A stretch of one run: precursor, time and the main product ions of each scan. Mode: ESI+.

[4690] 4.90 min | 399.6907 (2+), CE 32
514.262 / 7
492.738 / 12
486.275 / 7
399.691 / 93
391.185 / 16
390.685 / 37
388.514 / 7
367.680 / 8
335.171 / 13
201.122 / 12
186.124 / 11
183.113 / 16
156.077 / 50
112.087 / 8
110.072 / 100
102.055 / 14
84.044 / 12
72.081 / 26

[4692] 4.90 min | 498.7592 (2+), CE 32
798.376 / 21
669.331 / 7
661.315 / 6
610.309 / 7
609.812 / 12
498.760 / 100
477.241 / 7
449.225 / 11
399.692 / 6
247.092 / 9
201.124 / 7
199.144 / 14
171.149 / 46
156.077 / 29
129.102 / 10
110.071 / 26
84.044 / 7
72.081 / 80

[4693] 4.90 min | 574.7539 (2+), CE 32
574.755 / 100
566.244 / 13
565.749 / 11
506.731 / 6
506.227 / 12
497.719 / 6
497.220 / 7
432.700 / 6
396.152 / 7
368.676 / 8
368.176 / 29
363.134 / 5
359.663 / 6
347.667 / 10
347.166 / 36
338.652 / 13
156.076 / 8
110.071 / 22

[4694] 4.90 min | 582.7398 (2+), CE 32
582.741 / 100
574.232 / 15
573.739 / 20
560.742 / 12
560.239 / 18
531.234 / 12
530.733 / 26
524.229 / 12
462.206 / 18
379.105 / 11
376.164 / 12
214.119 / 23
186.124 / 56
169.098 / 13
156.077 / 24
141.102 / 13
112.087 / 14
110.071 / 37

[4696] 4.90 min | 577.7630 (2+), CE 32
876.892 / 36
876.395 / 47
585.259 / 30
584.928 / 60
584.602 / 60
577.764 / 100
509.233 / 23
243.108 / 57
226.079 / 37
187.144 / 47
132.077 / 61
129.103 / 32
110.072 / 61
101.071 / 23
87.055 / 32
86.096 / 41
84.081 / 22
84.044 / 27

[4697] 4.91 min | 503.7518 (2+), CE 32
908.420 / 11
907.433 / 31
808.363 / 23
679.316 / 10
503.753 / 64
454.216 / 22
407.230 / 14
310.177 / 36
213.123 / 28
195.114 / 10
156.077 / 52
126.056 / 12
110.071 / 100
102.055 / 19
100.076 / 88
84.044 / 12
72.081 / 97
70.065 / 21

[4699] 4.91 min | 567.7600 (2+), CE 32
974.490 / 6
559.247 / 8
558.755 / 14
499.243 / 25
498.744 / 100
498.244 / 24
490.228 / 5
489.738 / 9
475.737 / 4
434.223 / 10
214.119 / 12
186.124 / 32
178.060 / 5
169.099 / 7
156.077 / 12
141.103 / 6
127.087 / 5
110.071 / 26

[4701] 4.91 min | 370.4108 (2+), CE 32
449.225 / 56
399.687 / 31
390.687 / 15
359.503 / 50
336.169 / 15
335.169 / 24
201.122 / 16
186.124 / 51
183.112 / 11
169.096 / 12
156.077 / 48
152.071 / 10
141.102 / 14
127.087 / 24
110.071 / 73
87.055 / 10
72.081 / 100
55.055 / 12

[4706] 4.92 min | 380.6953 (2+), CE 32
489.262 / 13
472.240 / 14
361.208 / 17
355.162 / 10
240.135 / 21
239.155 / 19
226.118 / 26
173.056 / 22
157.098 / 9
145.061 / 22
141.872 / 9
129.102 / 75
118.086 / 16
101.071 / 10
84.081 / 15
84.044 / 9
72.081 / 100
70.029 / 30

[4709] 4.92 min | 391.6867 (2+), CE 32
391.689 / 15
373.196 / 13
355.185 / 23
307.167 / 14
230.139 / 14
186.123 / 6
167.034 / 15
156.077 / 13
150.027 / 7
149.023 / 100
129.103 / 7
127.087 / 5
110.071 / 30
94.388 / 6
84.044 / 8
72.081 / 24
71.085 / 9
70.065 / 5

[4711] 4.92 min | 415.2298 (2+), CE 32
415.230 / 65
393.717 / 30
393.216 / 100
358.689 / 10
337.177 / 9
336.674 / 44
287.178 / 12
230.634 / 7
222.655 / 9
213.086 / 6
201.123 / 9
185.092 / 20
110.073 / 6
102.055 / 6
86.096 / 13
84.044 / 14
72.081 / 6
70.065 / 14

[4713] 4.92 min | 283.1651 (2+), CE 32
301.059 / 59
285.011 / 91
283.167 / 100
274.160 / 26
268.983 / 22
268.923 / 16
265.025 / 11
260.666 / 29
260.162 / 84
255.045 / 14
251.656 / 22
251.157 / 54
242.152 / 11
237.162 / 12
228.154 / 45
219.148 / 31
156.078 / 11
110.072 / 37

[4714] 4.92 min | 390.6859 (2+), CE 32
390.682 / 56
373.197 / 12
355.184 / 25
307.163 / 14
241.081 / 20
231.100 / 14
213.086 / 16
195.075 / 20
167.082 / 11
167.034 / 18
156.077 / 23
149.024 / 100
132.102 / 90
110.071 / 63
102.054 / 32
86.097 / 44
84.045 / 38
72.081 / 14

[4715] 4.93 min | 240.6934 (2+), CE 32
423.321 / 9
405.310 / 8
232.185 / 12
231.688 / 35
229.001 / 17
227.021 / 19
223.676 / 28
223.175 / 100
222.683 / 22
214.671 / 11
214.169 / 45
167.130 / 15
165.133 / 11
158.126 / 7
112.112 / 9
84.081 / 8
72.081 / 10
58.065 / 12

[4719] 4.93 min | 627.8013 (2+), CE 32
852.447 / 12
795.394 / 13
752.371 / 13
730.116 / 16
729.617 / 15
724.864 / 24
724.610 / 15
723.362 / 23
620.507 / 14
467.907 / 12
186.124 / 32
156.078 / 31
147.077 / 13
136.076 / 24
129.102 / 45
110.072 / 100
105.066 / 15
87.055 / 13

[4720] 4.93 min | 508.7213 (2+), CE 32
596.986 / 15
596.663 / 21
201.123 / 45
173.126 / 12
147.075 / 13
136.075 / 14
130.050 / 18
129.102 / 50
123.161 / 13
110.071 / 100
101.070 / 24
86.097 / 84
84.081 / 37
84.045 / 77
75.840 / 14
72.081 / 26

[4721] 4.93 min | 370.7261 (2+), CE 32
449.221 / 69
441.759 / 25
399.694 / 31
390.687 / 34
297.045 / 24
212.232 / 26
201.124 / 84
186.123 / 38
158.095 / 24
156.077 / 42
153.013 / 27
127.087 / 31
110.072 / 100
101.360 / 24
72.081 / 75
54.846 / 22

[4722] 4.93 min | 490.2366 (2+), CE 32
629.304 / 18
573.769 / 15
518.260 / 12
444.724 / 22
420.231 / 12
396.193 / 14
341.158 / 12
186.124 / 25
156.076 / 47
129.102 / 56
120.081 / 34
110.072 / 100
101.071 / 11
86.097 / 25
84.081 / 52
84.044 / 38
72.081 / 18
70.065 / 83

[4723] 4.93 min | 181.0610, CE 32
135.056 / 32
124.051 / 100
84.960 / 13
64.900 / 5

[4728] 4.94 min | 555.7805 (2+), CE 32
692.361 / 20
692.062 / 18
659.340 / 14
658.983 / 15
653.684 / 17
653.330 / 16
555.784 / 30
229.119 / 17
201.124 / 100
186.123 / 24
147.076 / 35
141.103 / 13
130.050 / 42
129.102 / 20
110.071 / 76
101.071 / 18
86.097 / 41
84.044 / 59

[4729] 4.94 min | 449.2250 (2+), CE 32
742.375 / 7
714.370 / 5
669.327 / 7
449.225 / 100
426.223 / 6
399.686 / 5
335.169 / 11
239.150 / 5
229.118 / 10
201.124 / 16
183.113 / 4
156.077 / 38
129.104 / 4
110.071 / 45
102.055 / 6
84.045 / 4
72.081 / 51
70.065 / 5

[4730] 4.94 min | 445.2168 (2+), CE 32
355.162 / 13
241.082 / 11
229.120 / 10
201.124 / 76
156.102 / 7
147.076 / 11
141.102 / 9
130.050 / 29
129.102 / 40
110.071 / 76
102.055 / 17
101.071 / 15
88.039 / 16
86.097 / 55
84.081 / 29
84.044 / 100
72.081 / 27
70.066 / 9

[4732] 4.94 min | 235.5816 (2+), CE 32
355.124 / 10
243.031 / 11
235.582 / 100
227.069 / 17
226.577 / 9
225.020 / 9
221.982 / 14
213.071 / 10
199.569 / 27
199.073 / 55
190.566 / 21
190.123 / 93
187.574 / 8
187.073 / 73
178.069 / 19
163.062 / 11
98.024 / 11
86.097 / 14

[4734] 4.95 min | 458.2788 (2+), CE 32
673.428 / 16
545.333 / 12
458.280 / 100
432.247 / 9
333.177 / 9
315.166 / 10
243.133 / 14
240.136 / 11
215.140 / 23
204.134 / 25
185.165 / 8
147.113 / 9
129.103 / 55
110.072 / 8
102.055 / 7
86.097 / 81
84.081 / 38
72.081 / 9

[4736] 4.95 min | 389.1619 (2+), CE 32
261.093 / 23
243.109 / 25
240.098 / 81
226.084 / 20
212.103 / 25
159.092 / 94
150.058 / 80
132.102 / 36
132.079 / 27
130.066 / 65
129.066 / 54
110.072 / 39
106.050 / 100
88.040 / 21
87.055 / 24
86.097 / 27
84.045 / 86
60.045 / 42

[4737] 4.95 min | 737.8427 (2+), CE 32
947.484 / 5
819.423 / 4
716.337 / 44
715.851 / 100
691.343 / 10
622.813 / 3
609.803 / 7
576.302 / 6
552.799 / 4
552.299 / 9
477.237 / 4
385.136 / 4
244.129 / 4
240.133 / 4
213.086 / 7
185.093 / 20
129.103 / 12
110.072 / 5

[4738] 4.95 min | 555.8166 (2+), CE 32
692.696 / 15
692.362 / 18
692.030 / 13
686.358 / 13
659.349 / 16
653.667 / 14
653.335 / 13
229.118 / 18
201.124 / 100
186.124 / 15
147.077 / 41
141.102 / 13
130.050 / 46
129.103 / 26
110.071 / 85
101.071 / 19
86.097 / 44
84.045 / 61

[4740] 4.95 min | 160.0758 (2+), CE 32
163.977 / 21
160.076 / 100
145.998 / 25
145.967 / 44
144.959 / 20
133.017 / 16
132.957 / 27
132.081 / 19
131.982 / 22
127.957 / 17
119.951 / 17
118.065 / 41
117.966 / 11
96.938 / 21
84.960 / 75
83.930 / 28
67.935 / 18
51.940 / 16

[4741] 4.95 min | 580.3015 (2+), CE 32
687.377 / 36
588.310 / 50
517.274 / 18
473.224 / 25
360.142 / 64
243.141 / 21
231.098 / 94
226.118 / 22
203.103 / 100
147.077 / 42
140.070 / 32
130.050 / 33
129.102 / 69
110.072 / 51
102.055 / 19
86.096 / 29
84.081 / 33
84.044 / 38

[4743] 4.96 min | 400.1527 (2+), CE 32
493.243 / 24
492.746 / 38
443.204 / 23
426.215 / 12
390.685 / 13
386.070 / 23
368.060 / 46
201.124 / 13
186.125 / 27
156.077 / 14
129.104 / 11
127.087 / 18
110.072 / 100
87.056 / 12
86.096 / 13
84.081 / 11
84.044 / 17
72.081 / 69

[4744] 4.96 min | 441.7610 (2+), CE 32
512.288 / 12
511.963 / 31
511.628 / 31
251.151 / 12
201.123 / 99
201.085 / 13
199.144 / 12
186.088 / 14
158.092 / 30
141.103 / 12
129.102 / 56
110.072 / 100
88.039 / 28
86.097 / 81
84.081 / 50
84.044 / 13
72.081 / 26
70.065 / 14

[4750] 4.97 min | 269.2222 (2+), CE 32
421.353 / 26
293.221 / 18
269.221 / 76
260.710 / 23
260.214 / 21
251.702 / 17
221.154 / 20
211.180 / 22
210.083 / 33
209.079 / 11
202.667 / 28
129.138 / 22
112.112 / 65
99.081 / 78
98.096 / 16
84.081 / 40
81.070 / 100
58.065 / 22

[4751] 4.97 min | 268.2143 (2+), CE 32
268.215 / 17
259.704 / 6
259.207 / 5
250.698 / 5
210.174 / 7
209.078 / 100
201.660 / 7
129.138 / 8
128.113 / 11
119.600 / 8
112.112 / 19
107.011 / 6
99.080 / 15
98.096 / 7
84.081 / 16
81.070 / 20
72.044 / 7
58.066 / 7

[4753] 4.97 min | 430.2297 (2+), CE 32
760.382 / 7
662.318 / 8
661.315 / 37
532.273 / 16
433.205 / 3
416.177 / 5
239.152 / 4
229.117 / 5
201.124 / 10
199.144 / 23
183.113 / 8
172.152 / 5
171.149 / 66
115.087 / 3
112.087 / 4
102.056 / 4
72.081 / 100
70.065 / 4

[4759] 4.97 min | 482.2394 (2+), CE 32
525.575 / 10
525.241 / 14
478.235 / 12
477.987 / 26
477.741 / 20
473.728 / 11
473.487 / 19
473.235 / 21
468.729 / 7
225.096 / 8
147.114 / 6
129.103 / 21
110.071 / 100
102.055 / 5
88.039 / 6
86.096 / 5
84.081 / 34
84.045 / 20

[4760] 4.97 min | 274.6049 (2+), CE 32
274.606 / 45
265.601 / 6
252.596 / 12
252.095 / 45
247.108 / 51
243.090 / 8
237.089 / 28
202.087 / 8
197.045 / 15
167.035 / 18
153.067 / 9
136.076 / 100
132.103 / 7
121.029 / 21
112.112 / 6
107.049 / 72
86.096 / 17
84.044 / 28

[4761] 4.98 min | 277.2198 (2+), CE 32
268.215 / 18
259.708 / 13
259.208 / 32
250.697 / 14
231.114 / 50
218.868 / 18
185.108 / 13
129.139 / 28
128.615 / 15
128.113 / 100
127.123 / 15
119.599 / 43
112.113 / 43
98.096 / 22
84.081 / 73
84.044 / 18
72.045 / 26
58.065 / 17

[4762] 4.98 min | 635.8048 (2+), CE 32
1057.489 / 18
958.411 / 9
843.390 / 14
635.811 / 100
627.306 / 19
626.791 / 11
583.790 / 8
583.286 / 11
529.256 / 11
274.089 / 9
214.119 / 20
186.124 / 57
169.097 / 11
141.102 / 16
130.049 / 9
129.103 / 13
127.087 / 11
110.071 / 71

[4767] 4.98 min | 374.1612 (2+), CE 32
623.257 / 7
360.036 / 11
359.116 / 9
241.079 / 14
230.075 / 18
218.373 / 8
198.113 / 100
152.107 / 14
148.060 / 17
130.050 / 19
84.045 / 28

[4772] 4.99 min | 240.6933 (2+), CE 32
259.052 / 18
243.021 / 47
232.191 / 15
231.689 / 19
229.001 / 91
227.021 / 100
226.046 / 33
223.676 / 15
223.174 / 38
214.171 / 33
211.030 / 20
210.990 / 16
209.010 / 16
181.918 / 20
160.898 / 15
148.112 / 25
128.071 / 17
84.044 / 19

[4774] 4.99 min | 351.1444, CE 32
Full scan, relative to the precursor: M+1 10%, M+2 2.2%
351.145 / 100
333.134 / 4

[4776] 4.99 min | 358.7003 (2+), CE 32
617.329 / 7
519.260 / 6
518.257 / 34
404.230 / 4
403.230 / 30
389.214 / 4
287.135 / 10
274.187 / 12
239.150 / 6
199.144 / 12
187.108 / 10
175.119 / 4
171.149 / 52
136.076 / 5
110.071 / 5
72.081 / 100
70.065 / 5
55.055 / 7

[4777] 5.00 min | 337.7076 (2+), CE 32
444.320 / 73
345.251 / 25
337.705 / 27
246.182 / 71
231.097 / 77
213.025 / 42
203.103 / 100
199.145 / 37
171.148 / 37
168.066 / 28
147.113 / 74
140.071 / 35
130.086 / 31
129.103 / 52
84.080 / 33
84.045 / 42
74.060 / 81
72.081 / 60

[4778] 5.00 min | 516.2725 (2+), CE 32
559.322 / 25
555.586 / 40
460.251 / 35
360.141 / 41
243.141 / 25
231.098 / 93
226.119 / 32
203.103 / 100
187.145 / 26
159.113 / 45
147.077 / 27
140.071 / 30
129.102 / 72
110.071 / 23
86.097 / 29
84.081 / 30
84.045 / 24
72.081 / 35

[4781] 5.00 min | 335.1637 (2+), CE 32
324.165 / 34
303.155 / 14
261.061 / 21
251.150 / 42
234.125 / 14
205.082 / 32
187.108 / 66
187.072 / 16
186.087 / 15
166.061 / 17
160.060 / 14
159.077 / 16
118.050 / 31
110.072 / 100
86.097 / 14
74.060 / 35
72.045 / 21
70.065 / 32

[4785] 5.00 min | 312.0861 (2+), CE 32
599.823 / 18
302.796 / 25
299.061 / 33
294.134 / 100
276.122 / 64
248.129 / 32
218.868 / 23
60.021 / 18
58.743 / 16

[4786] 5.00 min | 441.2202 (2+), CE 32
512.624 / 41
512.286 / 67
511.618 / 11
506.286 / 11
474.586 / 10
441.215 / 43
432.733 / 10
229.122 / 8
201.124 / 100
158.094 / 9
141.103 / 10
129.102 / 45
110.071 / 97
88.039 / 18
86.096 / 88
84.081 / 40
84.044 / 16
70.065 / 12

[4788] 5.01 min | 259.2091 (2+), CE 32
389.283 / 25
259.212 / 55
250.698 / 60
245.035 / 92
244.926 / 40
227.025 / 46
218.868 / 84
202.913 / 49
183.913 / 42
164.900 / 78
141.022 / 36
129.139 / 30
128.112 / 59
127.051 / 38
119.599 / 29
112.113 / 100
84.081 / 90
58.065 / 28

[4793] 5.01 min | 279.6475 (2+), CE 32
499.328 / 9
306.218 / 19
264.873 / 9
248.900 / 14
240.169 / 9
221.021 / 12
215.084 / 23
206.152 / 100
186.085 / 9
183.149 / 20
149.023 / 89
120.081 / 22
116.070 / 13
112.709 / 8
84.080 / 11
60.080 / 8
58.065 / 9
52.390 / 8

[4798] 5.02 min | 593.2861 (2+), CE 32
705.369 / 8
593.288 / 100
590.319 / 8
584.786 / 8
584.282 / 13
554.275 / 8
536.746 / 17
479.231 / 11
421.717 / 14
253.093 / 10
225.097 / 8
195.079 / 8
129.102 / 30
110.072 / 81
101.071 / 8
86.097 / 42
84.081 / 30
84.045 / 29

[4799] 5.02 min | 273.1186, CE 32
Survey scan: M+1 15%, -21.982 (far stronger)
273.119 / 100
258.901 / 10
245.034 / 3
240.892 / 2
230.907 / 3
218.868 / 2
216.049 / 2
202.911 / 7
164.899 / 1
160.033 / 2
153.813 / 1
141.022 / 2
84.959 / 1
75.941 / 1

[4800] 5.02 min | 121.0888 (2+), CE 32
148.114 / 11
121.089 / 90
111.024 / 76
107.074 / 17
106.964 / 21
104.949 / 29
102.970 / 8
97.008 / 36
94.065 / 18
93.070 / 19
93.057 / 8
93.013 / 15
91.941 / 7
91.054 / 6
88.953 / 33
84.960 / 100
78.997 / 18
57.935 / 5

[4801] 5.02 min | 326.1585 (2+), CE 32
564.644 / 16
461.344 / 13
277.444 / 13
251.153 / 24
187.108 / 49
187.073 / 18
137.216 / 12
125.069 / 14
110.071 / 100
99.082 / 14
97.033 / 12
86.096 / 23
74.743 / 11
72.393 / 13
70.065 / 67
62.734 / 12

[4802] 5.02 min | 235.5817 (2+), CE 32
310.106 / 24
298.858 / 22
235.583 / 37
221.979 / 46
221.820 / 22
220.992 / 36
207.112 / 27
207.034 / 92
205.985 / 26
190.970 / 28
190.122 / 44
189.018 / 31
187.076 / 100
179.107 / 23
178.070 / 33
120.082 / 62
86.097 / 45
84.960 / 28

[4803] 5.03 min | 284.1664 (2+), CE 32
454.246 / 18
437.213 / 8
340.198 / 9
302.061 / 12
286.008 / 32
269.160 / 8
266.120 / 24
239.105 / 10
186.088 / 8
158.093 / 7
156.077 / 73
155.088 / 33
154.084 / 25
153.036 / 32
152.032 / 28
110.072 / 41
86.096 / 100
85.029 / 20

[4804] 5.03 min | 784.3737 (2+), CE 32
1103.584 / 3
947.499 / 5
819.432 / 5
784.366 / 100
775.872 / 3
775.376 / 3
691.338 / 6
609.807 / 4
576.314 / 7
552.788 / 3
552.294 / 6
477.245 / 5
355.165 / 3
221.093 / 6
193.098 / 3
136.076 / 16
129.102 / 7
110.072 / 3

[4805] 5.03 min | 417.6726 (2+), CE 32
357.576 / 34
290.980 / 32
139.389 / 35
129.103 / 46
110.072 / 100
86.096 / 73
84.081 / 62
84.044 / 40
72.081 / 58
70.065 / 59

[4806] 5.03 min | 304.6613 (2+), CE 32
322.957 / 14
290.924 / 10
288.083 / 15
260.088 / 15
220.885 / 20
218.869 / 43
202.874 / 13
176.065 / 100
174.014 / 44
132.102 / 12
129.102 / 18
110.071 / 26
86.097 / 26
84.081 / 22
72.081 / 17
70.065 / 17

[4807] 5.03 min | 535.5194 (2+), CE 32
766.374 / 13
575.038 / 13
531.014 / 12
231.096 / 12
203.102 / 13
187.144 / 23
185.165 / 34
147.077 / 18
140.070 / 13
136.076 / 33
130.050 / 19
129.103 / 38
110.071 / 100
102.055 / 26
101.071 / 22
86.097 / 69
84.081 / 37
84.045 / 59

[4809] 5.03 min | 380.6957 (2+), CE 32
472.253 / 23
457.760 / 24
457.258 / 58
386.580 / 19
240.135 / 19
226.119 / 26
201.124 / 88
129.102 / 92
110.072 / 64
86.097 / 54
84.081 / 57
72.081 / 100
70.029 / 37

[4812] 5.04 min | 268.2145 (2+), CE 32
268.214 / 10
259.700 / 6
259.210 / 4
250.695 / 2
210.172 / 2
209.078 / 100
201.660 / 3
129.139 / 4
128.113 / 5
119.599 / 2
112.112 / 9
107.010 / 4
99.080 / 5
98.096 / 4
84.081 / 6
81.070 / 7
72.045 / 2
58.065 / 4

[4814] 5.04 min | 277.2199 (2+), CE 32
298.206 / 16
262.981 / 16
235.169 / 33
231.114 / 100
223.009 / 18
220.884 / 20
218.870 / 34
205.001 / 27
188.070 / 78
185.108 / 32
184.089 / 18
146.061 / 26
143.002 / 26
129.139 / 15
128.113 / 30
124.990 / 26
110.071 / 22
84.080 / 22

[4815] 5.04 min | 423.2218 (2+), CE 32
746.370 / 5
648.300 / 8
647.300 / 41
533.278 / 4
532.274 / 23
433.201 / 3
416.178 / 5
241.132 / 4
239.150 / 5
215.103 / 5
199.144 / 19
187.108 / 11
172.153 / 4
171.149 / 67
115.087 / 4
112.087 / 4
72.081 / 100
70.065 / 4

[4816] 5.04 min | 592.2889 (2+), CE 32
970.461 / 14
871.393 / 10
756.365 / 14
592.291 / 100
583.778 / 10
583.284 / 10
540.263 / 6
539.768 / 8
486.257 / 6
485.733 / 7
243.109 / 8
225.098 / 6
214.119 / 23
186.124 / 69
169.097 / 14
141.102 / 15
127.087 / 11
110.072 / 47

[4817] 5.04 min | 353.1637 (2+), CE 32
515.226 / 16
441.208 / 16
402.177 / 31
400.200 / 24
353.162 / 28
308.642 / 24
301.130 / 79
284.103 / 20
237.128 / 40
209.140 / 23
205.082 / 21
136.076 / 20
110.071 / 100
90.055 / 51
84.045 / 44
74.060 / 98
72.081 / 24
56.050 / 26

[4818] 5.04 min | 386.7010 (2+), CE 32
365.208 / 29
364.706 / 100
356.193 / 5
343.184 / 5
308.665 / 9
308.164 / 38
287.179 / 12
230.635 / 7
222.656 / 8
175.119 / 4
166.114 / 5
128.071 / 7
112.087 / 5
110.060 / 7
102.055 / 4
86.096 / 8
84.044 / 6
70.065 / 8

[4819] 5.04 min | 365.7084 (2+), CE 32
631.342 / 9
533.276 / 7
532.274 / 41
501.222 / 15
403.229 / 20
365.707 / 7
308.665 / 7
287.134 / 10
229.160 / 10
201.124 / 9
199.144 / 16
171.149 / 52
112.087 / 7
88.040 / 7
87.056 / 10
72.081 / 100
71.069 / 9
70.065 / 72

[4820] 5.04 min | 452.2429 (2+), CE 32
673.388 / 41
431.263 / 19
332.194 / 30
261.156 / 21
243.135 / 15
231.098 / 70
215.139 / 18
203.103 / 100
185.093 / 17
168.065 / 20
140.071 / 31
129.102 / 48
102.055 / 18
86.097 / 16
84.081 / 17
84.045 / 23
74.060 / 36
72.081 / 19

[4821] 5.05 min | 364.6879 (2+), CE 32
501.215 / 6
500.221 / 21
483.195 / 9
472.225 / 3
466.169 / 5
441.182 / 4
386.178 / 8
341.686 / 4
308.165 / 10
290.627 / 4
287.179 / 4
229.155 / 20
112.087 / 7
88.039 / 11
87.055 / 16
86.097 / 7
71.069 / 3
70.065 / 100

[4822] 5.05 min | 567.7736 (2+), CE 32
567.774 / 6
546.280 / 42
545.778 / 100
536.770 / 4
531.273 / 9
530.773 / 21
489.739 / 4
489.240 / 12
474.733 / 4
474.231 / 11
201.087 / 4
183.077 / 4
173.092 / 8
171.077 / 3
143.081 / 4
125.071 / 5
110.072 / 4
84.045 / 3

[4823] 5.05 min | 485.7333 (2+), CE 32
728.359 / 6
514.263 / 9
485.733 / 100
476.728 / 17
442.216 / 7
433.212 / 14
419.715 / 7
419.214 / 22
379.186 / 14
378.685 / 49
369.680 / 19
326.164 / 8
312.167 / 15
243.108 / 7
239.151 / 12
187.108 / 9
110.071 / 97
72.081 / 47

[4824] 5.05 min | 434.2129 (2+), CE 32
846.444 / 2
845.447 / 11
532.275 / 13
434.213 / 100
419.716 / 4
416.171 / 3
369.694 / 7
259.089 / 2
239.150 / 4
215.105 / 2
201.123 / 5
199.144 / 3
187.108 / 3
171.148 / 5
110.072 / 14
86.096 / 3
72.081 / 13
70.065 / 4

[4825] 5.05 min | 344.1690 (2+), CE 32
433.202 / 100
270.644 / 20
227.138 / 99
209.131 / 60
201.122 / 21
181.135 / 39
148.061 / 27
128.071 / 45
112.088 / 29
110.074 / 24
110.060 / 45
102.055 / 74
98.096 / 98
85.029 / 63
84.044 / 82
82.065 / 30
72.081 / 46
70.065 / 35

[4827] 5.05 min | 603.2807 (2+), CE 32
756.362 / 3
603.281 / 100
595.268 / 3
594.769 / 7
594.280 / 4
559.764 / 3
551.259 / 4
550.759 / 7
537.260 / 3
536.761 / 5
491.231 / 3
482.228 / 5
450.196 / 5
265.090 / 2
214.119 / 3
186.124 / 9
141.102 / 2
110.071 / 13

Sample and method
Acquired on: Thermo Q Exactive HF-X Orbitrap
Run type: pooled QC
Run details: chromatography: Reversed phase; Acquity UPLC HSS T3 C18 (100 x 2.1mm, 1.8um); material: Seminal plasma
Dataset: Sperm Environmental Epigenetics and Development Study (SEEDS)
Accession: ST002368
